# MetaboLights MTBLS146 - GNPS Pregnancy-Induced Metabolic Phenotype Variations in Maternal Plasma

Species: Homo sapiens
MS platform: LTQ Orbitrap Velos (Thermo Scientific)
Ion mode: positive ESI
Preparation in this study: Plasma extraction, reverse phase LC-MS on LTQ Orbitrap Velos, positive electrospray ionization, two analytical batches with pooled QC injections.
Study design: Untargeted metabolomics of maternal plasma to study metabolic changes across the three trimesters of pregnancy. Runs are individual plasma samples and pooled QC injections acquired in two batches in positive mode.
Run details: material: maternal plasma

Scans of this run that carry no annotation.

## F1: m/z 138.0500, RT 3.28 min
94.0478 999
110.1443 982
119.0733 557
120.0893 50

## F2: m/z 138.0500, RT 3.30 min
110.0908 999
94.0972 953
119.0277 834
119.9353 35

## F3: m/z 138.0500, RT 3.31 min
110.0577 999
94.0540 936
119.1122 782
120.0032 65
95.1235 21

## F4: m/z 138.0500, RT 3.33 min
110.1193 999
94.0652 745
119.1367 394
121.0765 28

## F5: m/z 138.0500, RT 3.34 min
110.0701 999
119.1478 430
120.1246 57
110.8616 29

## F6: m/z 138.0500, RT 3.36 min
110.0971 999
94.0318 998
119.1150 779
120.1335 134
109.1401 32

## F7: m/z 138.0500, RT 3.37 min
110.1073 999
94.1180 885
95.1067 33

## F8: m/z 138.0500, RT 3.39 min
110.1071 999
119.1180 909
94.0864 776
95.0730 114

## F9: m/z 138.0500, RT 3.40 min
110.0848 999
119.0998 514
120.1357 111
104.0714 60
95.1128 60
82.0864 23

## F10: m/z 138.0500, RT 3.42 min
119.1175 999
110.1491 954
120.0664 271
108.1149 53
95.0824 22
123.0200 22

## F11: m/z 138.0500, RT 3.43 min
110.1135 999
119.0815 974
94.1299 964
120.1094 331
109.0991 113
111.0179 51

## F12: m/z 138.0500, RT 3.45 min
110.0688 999
93.9913 913
119.0520 684
120.0617 154

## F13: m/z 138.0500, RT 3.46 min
110.1301 999
94.0815 780
119.0299 471
120.0805 65
96.0236 42

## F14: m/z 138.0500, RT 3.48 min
110.1455 999
94.0270 746
119.0129 673
120.0842 32

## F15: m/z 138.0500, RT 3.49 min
94.1019 999
110.1631 661
119.0899 630
120.0529 138
91.2007 44
107.2542 36
81.1640 31
121.3953 25

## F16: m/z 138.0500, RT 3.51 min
110.0455 999
94.1171 824
119.0844 569
109.0792 49
95.0115 33
120.0585 27

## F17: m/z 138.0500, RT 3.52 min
94.0922 999
110.0445 829
119.0671 764
69.0815 35
107.9188 33
120.9869 32
81.1143 30
59.0589 24

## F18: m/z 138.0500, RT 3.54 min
94.0800 999
110.1218 937
119.0700 647
109.1405 65
123.1404 24
80.1138 24

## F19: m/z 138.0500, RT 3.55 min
110.1253 999
119.0862 852
94.0631 639

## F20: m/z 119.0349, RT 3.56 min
101.0408 999
91.0682 737
102.0887 378
88.9476 331
74.9911 175
87.0617 82

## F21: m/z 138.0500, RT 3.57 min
110.0196 999
94.0903 904
119.0603 390
110.9469 47
120.1309 38
128.9374 35
82.0888 33

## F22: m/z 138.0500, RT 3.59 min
119.0875 999
109.1185 53
95.1259 41

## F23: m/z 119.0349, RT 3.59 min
101.0646 999
91.0720 758
89.0640 202
74.9867 188
87.0110 31

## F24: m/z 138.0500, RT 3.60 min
110.0516 999
94.0960 892
119.0760 601
120.0582 47
81.0737 24

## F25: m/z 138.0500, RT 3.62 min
119.1003 999
94.0537 939
110.1429 886
94.9740 66
112.1370 49
67.0789 43

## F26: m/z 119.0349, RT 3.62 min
101.0165 999
91.0269 710
72.0980 535
102.0380 361
88.9825 251
74.9835 239
87.0612 84
100.1273 55
57.0746 39
92.0887 30
81.0761 23

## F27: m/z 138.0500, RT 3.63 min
110.0949 999
119.0966 532
94.0279 528
120.1215 95

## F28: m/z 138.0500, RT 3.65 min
110.0468 999
119.0675 359
120.0577 55
109.0590 36

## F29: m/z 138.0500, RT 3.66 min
110.1216 999
94.0843 838
119.0487 755
120.1073 143

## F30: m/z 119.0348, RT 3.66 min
101.0907 999
91.0741 918
72.0337 510
102.1008 322
88.9376 273
75.0354 194
87.0760 73
58.0447 63
59.0429 53
92.0441 23

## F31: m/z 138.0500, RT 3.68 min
110.0464 999
119.1331 922
94.1093 837
95.1037 118
120.1304 57
112.0158 26

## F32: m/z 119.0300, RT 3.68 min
101.0277 999
91.1198 785
73.0324 593
72.0733 537
74.9697 293
102.1220 270
89.0602 235
87.0097 133
57.0721 73
59.0491 39
88.1259 38
57.9954 36
92.0548 35
99.0095 22

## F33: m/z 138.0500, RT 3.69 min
110.1199 999
94.1171 599
119.0841 580
93.1153 24

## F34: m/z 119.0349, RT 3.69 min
91.0920 999
101.0843 976
73.0863 740
75.0126 321
89.0426 275
86.9918 69
58.0511 36

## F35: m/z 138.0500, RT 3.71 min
110.1375 999
94.1824 794
119.0369 439
120.2221 57
109.1751 35

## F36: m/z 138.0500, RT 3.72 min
94.0735 999
119.0745 739
110.1304 591
94.9616 74
82.0788 26
58.0524 25

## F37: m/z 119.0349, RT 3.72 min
91.0610 999
101.0302 888
73.0689 634
72.1043 490
89.0269 355
74.9611 275
88.1249 57
87.0610 40
76.1116 26
90.0549 23

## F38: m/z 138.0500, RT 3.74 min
94.1036 999
110.0796 898
120.1434 177
109.1144 66
93.1192 45

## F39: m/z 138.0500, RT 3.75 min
94.1070 999
110.1018 820
119.1338 626
120.0859 164
109.1012 111
92.0982 55

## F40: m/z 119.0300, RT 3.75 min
91.0675 999
101.1180 682
73.0565 672
75.0386 276
89.0745 272
102.1148 251
76.0747 22
87.0139 21

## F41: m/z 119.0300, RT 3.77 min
91.1032 999
101.0344 890
74.9560 374
72.0749 328
88.9864 293
102.1113 281
87.0139 59
98.9931 35
92.1104 34
88.0966 27
100.1180 26
83.0247 25

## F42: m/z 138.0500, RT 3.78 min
110.0253 999
94.0399 642
119.0371 605
109.1480 71
96.0384 21

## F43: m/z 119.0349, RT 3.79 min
91.0633 999
101.1220 981
89.0242 295
102.1046 247
74.9774 207
87.0519 55
88.1141 48
92.0927 29
98.9854 28

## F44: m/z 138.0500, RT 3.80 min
110.1501 999
94.1805 719
119.1385 706
120.1731 110
109.2877 81
91.2497 51
81.2449 32

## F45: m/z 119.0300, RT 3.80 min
100.9815 999
91.0623 869
74.9521 321
89.0015 282
102.1305 231
87.0536 45
93.0205 27
61.0644 25
77.0922 22

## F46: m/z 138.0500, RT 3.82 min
94.0876 999
119.1495 588
110.0862 531
109.2671 61
120.1877 57
95.1454 44

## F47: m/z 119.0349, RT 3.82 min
101.0367 999
91.0788 988
74.9281 374
88.9956 319
102.0366 254
87.0552 91
59.0750 53
61.0842 32
99.0862 29
92.0944 23

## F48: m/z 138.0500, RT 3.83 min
110.0871 999
119.1617 644
119.9563 67
95.1262 33
111.0305 25
106.0798 22

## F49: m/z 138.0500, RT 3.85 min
94.0871 999
110.1446 548
119.0896 480

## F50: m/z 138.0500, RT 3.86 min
110.0833 999
94.1315 987
120.0972 144
110.9449 86
108.0933 25

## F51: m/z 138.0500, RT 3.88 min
94.1319 999
119.0522 659
95.1058 132
108.9891 44

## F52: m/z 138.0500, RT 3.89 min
110.1247 999
119.0642 618
94.0288 565
120.0440 52
122.1032 34
121.0631 21

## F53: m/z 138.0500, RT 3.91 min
109.9756 999
119.0578 899
120.0516 101
95.0916 55
81.0797 23

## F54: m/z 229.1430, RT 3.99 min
211.1752 999
147.0958 397
129.1040 332
193.1331 136
142.1259 123
111.1205 68
202.0100 42
141.1261 37
88.1197 32
201.0463 31
101.1017 30
183.1282 23

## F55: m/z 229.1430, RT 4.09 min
211.1375 999
147.0576 384
129.1037 322
142.0880 126
193.1123 122
111.0780 52
83.1087 39
141.1173 37
201.0873 37
201.9912 34
70.0682 31
184.1018 27
197.1839 26
183.1229 23

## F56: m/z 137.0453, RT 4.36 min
119.0095 999
109.1529 286
95.2125 122
120.1523 77
93.1666 69
91.1513 58
81.1586 42
110.2666 20

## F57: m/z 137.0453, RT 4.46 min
118.9762 999
95.0905 151
93.1299 98
120.0895 79
91.0903 61
110.0546 28

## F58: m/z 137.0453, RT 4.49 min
118.9907 999
109.1326 274
120.1072 109
68.9889 26

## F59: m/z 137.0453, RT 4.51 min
119.0034 999
109.1211 281
120.1573 93
91.1114 88
81.0253 52
110.1243 36

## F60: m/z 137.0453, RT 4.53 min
118.9904 999
109.0597 254
120.1191 103
81.0983 102
110.1452 39

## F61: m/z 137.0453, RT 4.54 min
118.9802 999
109.1108 231
120.1261 121
95.0984 95
93.1296 59
81.1100 47

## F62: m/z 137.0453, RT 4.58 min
119.0628 999
109.1180 241
120.1212 131

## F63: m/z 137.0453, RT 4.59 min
118.9945 999
120.0605 116
95.1287 96
91.0348 74
81.0996 64

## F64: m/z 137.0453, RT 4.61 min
119.0319 999
109.0980 211
95.1262 115
120.1638 99
91.0901 70

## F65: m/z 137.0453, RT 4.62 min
119.0094 999
109.1065 257
120.0459 100
91.1267 61
110.0906 27

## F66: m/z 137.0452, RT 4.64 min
118.9857 999
109.1276 248
95.1200 104
120.1497 86
91.0833 50
110.1298 39

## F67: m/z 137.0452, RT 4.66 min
118.9967 999
109.0492 223
95.0938 114
93.0623 105
120.1548 92
81.0133 72
91.0817 43

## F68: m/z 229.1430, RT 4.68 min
211.1465 999
147.0790 398
129.1010 346
142.1157 108
193.1302 105
111.0995 57
141.1150 50
83.1181 37
88.1146 31
183.1498 25
70.0986 25
101.0685 23
201.0533 22

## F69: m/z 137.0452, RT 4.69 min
118.9910 999
91.1104 84
120.1633 79

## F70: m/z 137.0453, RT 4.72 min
119.0041 999
109.1121 271
95.1226 155
120.1281 70
91.0308 63
110.0746 29

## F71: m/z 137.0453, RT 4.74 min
119.0128 999
109.1079 243
91.0044 77

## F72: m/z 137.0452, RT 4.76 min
118.9768 999
109.0954 337
81.1036 101
93.0929 89
120.0762 66

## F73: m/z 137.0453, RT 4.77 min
118.9643 999
81.0671 64
91.0323 50
120.1378 22

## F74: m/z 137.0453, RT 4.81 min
118.9734 999
109.0960 210
91.0989 57
120.0656 31
